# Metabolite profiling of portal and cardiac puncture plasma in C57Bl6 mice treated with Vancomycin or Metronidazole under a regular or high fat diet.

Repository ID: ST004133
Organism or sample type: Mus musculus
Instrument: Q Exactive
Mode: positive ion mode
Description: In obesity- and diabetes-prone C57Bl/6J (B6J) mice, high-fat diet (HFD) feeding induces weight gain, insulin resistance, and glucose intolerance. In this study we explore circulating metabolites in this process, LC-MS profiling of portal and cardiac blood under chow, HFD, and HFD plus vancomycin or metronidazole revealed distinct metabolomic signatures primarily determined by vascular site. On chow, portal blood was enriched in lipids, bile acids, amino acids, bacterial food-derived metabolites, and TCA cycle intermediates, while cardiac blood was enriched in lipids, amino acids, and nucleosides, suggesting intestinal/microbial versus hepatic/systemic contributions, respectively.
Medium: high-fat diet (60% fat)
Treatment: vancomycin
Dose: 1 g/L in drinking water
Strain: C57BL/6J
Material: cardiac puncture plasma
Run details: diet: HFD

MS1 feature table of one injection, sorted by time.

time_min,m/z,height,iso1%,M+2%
3.45,674.129,2.5e5,40,35
3.46,74.060,2.2e5,-,-
3.47,669.131,4.8e5,-,-
3.47,666.126,5.6e5,-,-
3.47,697.205,3.9e5,-,-
3.49,705.132,3.1e5,41,21
3.50,702.103,1.8e5,39,66
3.50,703.134,4.5e5,41,-
3.51,650.132,3.3e5,-,-
3.53,299.977,1.9e5,12,-
3.54,208.063,3.4e5,13,-
3.54,132.065,2.2e5,-,-
3.54,130.049,4.7e5,-,-
3.55,114.054,2.4e5,-,-
3.56,211.188,9.1e5,-,-
3.56,79.021,3.6e5,-,-
3.56,74.096,6.6e5,-,-
3.60,116.045,2.5e6,-,-
3.62,199.045,3.1e5,8,-
3.62,181.032,5.3e5,-,-
3.62,211.070,2.1e5,-,-
3.64,157.071,1.9e5,-,-
3.65,231.071,1.8e6,8,-
3.65,188.066,1.0e6,-,-
3.65,131.056,2.8e5,-,-
3.66,123.050,3.4e5,-,-
3.66,338.176,1.9e5,-,-
3.67,123.049,3.1e5,-,-
3.68,218.137,3.0e5,-,-
3.68,121.068,2.3e5,-,-
3.68,156.039,3.4e5,-,-
3.68,226.142,3.1e5,-,-
3.68,216.122,2.4e5,-,-
3.69,115.050,6.7e5,-,-
3.69,251.076,4.3e5,14,-
3.69,250.986,3.3e5,-,-
3.69,240.034,3.2e5,-,-
3.70,306.135,1.9e5,-,-
3.71,176.037,3.3e5,-,-
3.72,247.091,1.1e6,12,-
3.72,208.098,2.9e5,-,-
3.72,124.052,4.3e5,-,-
3.72,726.141,3.0e5,-,-
3.73,137.045,3.3e5,-,-
3.73,293.119,2.0e5,-,-
3.73,310.145,7.2e5,-,-
3.73,414.118,4.0e5,-,-
3.73,309.149,3.9e5,-,-
3.73,308.129,3.6e5,-,-
3.73,413.122,3.4e5,-,-
3.73,275.104,2.6e5,-,-
3.74,210.113,2.1e6,7,-
3.74,129.065,1.7e6,-,-
3.74,147.076,1.9e6,-,-
3.74,238.144,1.9e5,-,-
3.75,192.090,3.9e5,-,-
3.75,312.124,2.0e5,-,-
3.76,193.087,1.5e6,7,-
3.76,209.117,5.5e5,-,-
3.76,158.080,3.9e5,-,-
3.77,369.349,3.0e5,36,-
3.77,123.051,2.7e5,-,-
3.77,209.137,6.5e5,-,-
3.77,330.134,2.5e5,-,-
3.78,123.050,4.3e5,-,-
3.78,123.060,2.9e5,-,-
3.78,185.127,8.8e5,-,-
3.79,130.049,2.1e6,6,-
3.79,314.085,2.0e6,7,-
3.79,313.089,9.6e5,-,-
3.80,248.111,3.5e5,-,-
3.80,342.116,2.0e5,-,-
3.80,162.075,3.1e5,-,-
3.80,199.107,2.8e5,10,-
3.81,144.981,3.3e5,-,-
3.82,241.091,2.3e5,-,-
3.85,614.479,2.1e5,34,-
3.85,90.054,1.7e5,-,-
3.86,132.065,2.8e5,-,-
3.86,131.533,2.4e5,-,-
3.87,168.122,8.4e5,-,-
3.87,133.085,2.4e5,-,-
3.88,230.101,8.8e5,11,-
3.88,89.059,2.5e5,-,-
3.91,212.091,2.7e5,-,-
3.95,86.060,2.8e5,-,-
3.96,480.275,1.1e6,32,-
3.98,498.285,1.2e6,-,-
3.98,462.264,1.9e5,-,-
3.98,738.527,2.0e5,-,-
4.01,755.553,4.6e5,50,14
4.01,499.289,3.6e5,-,-
4.03,139.049,1.7e6,-,-
4.03,146.059,3.4e5,-,-
4.03,121.039,7.2e5,-,-
4.03,284.205,1.9e5,13,-
4.04,267.178,4.1e5,-,-
4.04,136.061,3.6e5,-,-
4.05,133.060,1.9e6,-,-
4.07,664.192,1.8e5,47,-
4.07,201.061,2.7e5,-,-
4.07,251.089,1.9e5,-,-
4.07,278.104,1.9e5,-,-
4.09,202.106,2.5e5,-,-
4.09,327.137,2.1e5,-,-
4.09,717.194,2.0e5,-,-
4.09,107.052,2.4e5,-,-
4.09,183.075,2.3e5,-,-
4.09,228.194,2.0e5,-,-
4.09,104.045,1.9e5,-,-
4.09,171.101,1.8e5,-,-
4.10,194.047,8.9e5,9,-
4.10,190.106,7.4e5,10,-
4.10,188.073,7.0e5,-,-
4.10,133.053,6.4e5,-,-
4.10,189.061,4.1e5,-,-
4.10,115.044,3.3e5,-,-
4.10,172.096,2.5e5,-,-
4.10,178.052,2.0e5,-,-
4.10,187.095,1.9e5,-,-
4.10,147.050,1.9e5,-,-
4.10,219.075,6.0e5,-,-
4.10,214.179,5.1e5,18,-
4.10,146.055,2.8e5,-,-
4.10,86.096,2.7e5,-,-
4.10,682.121,2.1e5,37,-
4.11,470.348,2.3e5,-,-
4.11,667.135,4.4e5,-,-
4.11,188.066,3.0e5,-,-
4.11,658.505,2.7e5,39,-
4.11,128.045,2.6e5,-,-
4.12,679.121,5.9e5,43,39
4.12,225.158,3.8e5,-,-
4.12,73.039,5.5e5,-,-
4.13,115.045,6.0e5,-,-
4.13,617.174,5.1e5,-,-
4.13,203.077,3.0e5,-,-
4.13,86.096,2.3e5,-,-
4.13,670.178,4.5e5,-,-
4.13,133.068,2.2e5,-,-
4.14,74.096,1.1e6,-,-
4.14,717.158,4.3e5,-,-
4.14,232.189,3.3e5,-,-
4.14,73.039,6.6e5,-,-
4.14,748.223,5.1e5,-,-
4.15,155.042,2.2e6,4,-
4.15,265.112,1.4e6,-,-
4.15,133.055,1.2e6,-,-
4.15,664.156,4.2e5,46,-
4.15,342.246,2.4e5,-,-
4.15,700.131,2.1e5,46,-
4.15,484.785,8.6e5,12,-
4.15,671.173,3.5e5,-,-
4.15,652.148,2.4e5,-,-
4.15,718.162,2.4e5,70,50
4.15,98.023,2.2e5,-,-
4.16,480.790,2.5e6,9,97
4.16,616.171,1.3e6,-,-
4.16,749.225,2.6e5,-,-
4.16,698.208,1.8e5,-,-
4.16,632.165,1.8e5,-,-
4.16,510.203,3.0e5,34,-
4.16,496.764,1.9e5,-,-
4.16,668.141,2.4e5,-,-
4.17,178.118,1.3e6,8,-
4.17,116.046,6.6e5,-,-
4.17,72.044,4.3e5,-,-
4.17,360.066,2.1e5,-,-
4.17,134.057,1.2e6,-,-
4.17,669.175,1.1e6,-,-
4.17,91.058,8.5e5,-,-
4.17,478.792,8.4e5,12,-
4.17,231.071,3.7e5,-,-
4.17,147.075,3.7e5,-,-
4.17,483.791,2.6e5,-,-
4.17,470.348,2.6e5,47,-
4.17,275.183,2.3e5,-,-
4.17,498.762,1.8e5,-,-
4.18,267.057,1.9e6,-,-
4.18,697.205,4.1e5,-,-
4.18,72.044,4.3e5,-,-
4.18,85.039,2.7e5,-,-
4.20,473.836,2.8e6,11,-
4.20,479.830,2.7e6,9,1
4.20,194.065,8.6e5,7,-
4.20,287.108,8.0e5,13,-
4.20,162.054,3.3e5,-,-
4.20,104.045,2.0e5,-,-
4.21,283.173,2.7e5,-,-
4.21,130.158,1.2e6,-,-
4.22,74.096,1.3e6,-,-
4.22,177.038,7.5e5,-,-
4.22,505.864,4.0e5,8,35
4.22,503.865,3.6e5,-,-
4.22,247.116,2.4e5,-,-
4.22,146.055,2.3e5,-,-
4.22,441.327,2.3e5,-,-
4.22,176.091,2.2e5,-,-
4.22,268.060,2.1e5,-,-
4.22,204.085,8.3e5,-,-
4.22,282.153,5.7e5,-,-
4.22,271.090,4.8e5,16,-
4.22,144.065,4.4e5,-,-
4.22,211.037,2.0e5,-,-
4.23,158.080,7.8e5,-,-
4.23,212.148,4.3e5,-,-
4.23,142.021,3.9e5,-,-
4.23,310.184,3.4e5,18,-
4.24,159.028,1.6e6,8,-
4.24,164.037,4.1e5,-,-
4.24,298.094,3.3e5,18,-
4.24,314.089,2.5e5,-,-
4.24,218.064,3.3e5,-,-
4.25,196.125,5.9e5,-,-
4.25,495.060,2.2e5,-,-
4.25,216.122,2.0e5,-,-
4.25,210.058,2.0e5,-,-
4.25,113.023,1.9e5,-,-
4.25,170.969,1.9e5,-,-
4.26,198.075,4.9e5,-,-
4.26,248.093,4.7e5,-,-
4.26,286.101,3.4e5,-,-
4.26,264.088,3.4e5,-,-
4.26,95.012,2.8e5,-,-
4.26,246.078,8.0e5,13,-
4.26,499.054,7.7e5,-,-
4.26,497.057,5.9e5,6,-
4.26,503.048,2.9e5,-,-
4.26,707.069,2.0e5,-,-
4.27,202.070,9.6e5,11,-
4.27,501.051,5.6e5,-,-
4.27,216.085,1.8e6,10,-
4.27,130.158,1.0e6,-,-
4.27,217.103,7.2e5,-,-
4.27,374.090,3.9e5,-,-
4.27,166.049,3.4e5,-,-
4.27,397.924,1.9e5,-,-
4.28,184.059,9.5e5,-,-
4.28,155.044,8.0e5,8,-
4.29,250.986,2.9e5,-,-
4.29,168.065,2.7e5,-,-
4.29,209.054,2.2e6,-,-
4.29,338.047,1.7e6,-,-
4.29,342.042,5.8e5,-,-
4.29,442.057,3.7e5,7,-
4.29,719.052,3.4e5,-,-
4.29,133.085,3.1e5,-,-
4.30,717.055,8.2e5,-,-
4.30,154.060,6.1e5,-,-
4.30,179.044,5.7e5,-,-
4.30,389.053,1.8e5,-,-
4.30,713.061,1.9e6,12,80
4.30,711.063,1.6e6,12,-
4.30,340.045,1.4e6,-,-
4.30,446.051,1.1e6,-,-
4.30,444.054,9.5e5,-,-
4.30,336.050,8.7e5,-,-
4.30,709.066,8.5e5,-,-
4.30,448.048,6.7e5,-,-
4.30,186.075,6.6e5,11,-
4.30,393.048,3.9e5,-,-
4.30,450.045,2.7e5,-,-
4.30,344.225,2.2e5,-,-
4.30,395.045,2.1e5,-,-
4.30,391.051,4.3e5,-,-
4.30,287.042,3.8e5,-,-
4.32,138.054,8.7e5,8,-
4.32,179.040,5.6e5,-,-
4.32,283.048,3.9e5,-,-
4.32,181.037,1.9e5,-,-
4.34,286.074,9.8e5,-,-
4.34,177.042,5.9e5,-,-
4.34,173.066,1.9e6,-,-
4.35,554.053,1.8e5,48,-
4.36,169.035,1.5e6,6,-
4.36,285.045,6.0e5,-,-
4.36,334.073,2.1e5,17,-
4.37,158.044,5.3e5,-,-
4.38,118.086,3.9e5,-,-
4.38,100.075,2.8e5,-,-
4.38,463.340,2.2e5,-,-
4.39,492.361,2.1e5,-,-
4.40,263.101,2.7e5,-,-
4.40,153.040,1.5e6,-,-
4.40,130.060,1.4e6,-,-
4.40,253.163,3.8e5,14,-
4.40,523.114,2.3e5,27,-
4.40,552.057,2.3e5,-,-
4.40,553.055,2.0e5,-,-
4.40,270.189,1.8e5,-,-
4.40,285.081,8.7e5,10,-
4.40,113.034,3.2e5,-,-
4.42,127.111,1.8e5,-,-
4.42,302.069,4.9e5,6,-
4.43,328.230,2.2e5,15,-
4.44,93.036,1.9e6,-,-
4.44,79.021,3.7e5,-,-
4.46,102.066,1.4e6,4,-
4.47,274.120,3.7e5,13,-
4.48,121.071,1.4e6,3,-
4.48,474.203,5.0e5,27,-
4.48,214.154,2.5e5,15,-
4.49,93.036,2.5e6,3,-
4.50,188.091,3.8e5,10,-
4.52,74.096,2.1e6,-,-
4.52,302.069,6.3e5,7,-
4.54,550.626,2.1e5,48,12
4.54,140.053,4.1e5,-,-
4.55,485.353,1.9e5,21,-
4.56,514.374,2.0e5,56,-
4.57,134.044,7.2e5,-,-
4.58,180.064,1.7e6,10,-
4.58,176.054,1.6e6,-,-
4.58,214.026,2.3e5,-,-
4.59,162.054,2.6e5,-,-
4.59,134.044,8.8e5,5,-
4.60,130.049,2.4e6,5,-
4.60,83.060,7.5e5,6,-
4.60,158.044,7.5e5,6,-
4.60,172.059,7.4e5,-,-
4.60,220.018,7.0e5,11,-
4.60,144.981,3.9e5,3,58
4.60,228.106,2.3e5,-,-
4.60,233.040,2.0e5,-,-
4.61,85.028,6.0e5,-,-
4.62,140.106,5.3e5,-,-
4.62,148.060,3.5e5,8,17
4.62,137.045,3.3e5,-,-
4.62,222.015,2.3e5,-,-
4.63,118.049,5.7e5,6,-
4.63,204.086,1.9e5,-,-
4.63,162.075,4.1e5,-,-
4.64,332.329,9.6e5,29,-
4.64,118.049,6.3e5,6,-
4.64,76.039,4.7e5,-,-
4.64,305.301,3.6e5,-,-
4.64,706.146,2.7e5,35,18
4.64,275.068,2.4e5,-,-
4.64,276.072,3.2e5,-,-
4.64,122.096,2.3e5,-,-
4.64,171.185,1.9e5,-,-
4.65,83.060,7.0e5,-,-
4.65,145.049,5.1e5,10,-
4.65,285.088,4.9e5,16,-
4.65,127.038,4.8e5,-,-
4.65,163.059,3.2e5,-,-
4.65,97.028,2.6e5,-,-
4.65,304.297,1.6e6,-,-
4.66,180.086,8.3e5,7,-
4.66,186.221,3.7e5,15,-
4.66,261.088,3.7e5,15,-
4.66,262.072,3.0e5,15,-
4.66,210.096,2.7e5,-,-
4.66,228.267,2.2e5,24,-
4.66,203.052,1.8e5,-,-
4.66,81.017,1.9e6,-,-
4.66,102.127,6.7e5,-,-
4.67,262.178,5.5e5,18,-
4.67,261.129,3.1e5,-,-
4.68,385.271,2.0e5,-,-
4.68,531.307,2.4e5,33,-
4.68,535.317,2.0e5,-,-
4.69,154.016,5.3e5,-,-
4.69,184.026,3.4e5,-,-
4.69,361.271,2.7e5,-,-
4.69,128.017,1.8e5,-,-
4.69,168.031,2.9e6,4,-
4.69,464.280,1.1e6,-,-
4.69,337.271,5.0e5,-,-
4.69,198.042,3.9e5,-,-
4.69,212.057,2.9e5,-,-
4.70,462.264,1.5e6,37,-
4.70,282.277,5.0e5,-,-
4.70,226.036,1.6e6,-,-
4.70,517.327,5.7e5,-,-
4.70,180.031,5.6e5,-,-
4.70,339.287,4.3e5,-,-
4.71,538.278,1.1e6,41,-
4.71,594.308,8.6e5,-,-
4.71,561.352,1.2e6,-,-
4.72,256.173,9.8e5,-,-
4.73,157.040,2.1e6,-,-
4.73,259.073,1.2e6,-,-
4.73,408.468,4.3e5,-,-
4.73,377.142,3.0e5,-,-
4.73,640.609,9.0e5,-,-
4.74,284.204,9.0e5,-,-
4.75,218.047,8.6e5,-,-
4.76,83.015,7.0e5,-,-
4.77,160.148,1.0e6,-,-
4.77,139.053,4.8e5,-,-
4.77,160.029,4.0e5,-,-
4.77,239.147,2.7e6,-,-
4.77,161.026,1.1e6,-,-
4.77,233.061,9.7e5,-,-
4.78,130.060,5.3e5,-,-
4.78,160.208,4.1e5,-,-
4.80,157.029,2.3e6,-,-
4.80,284.205,4.5e5,-,-
4.82,391.099,1.1e6,-,-
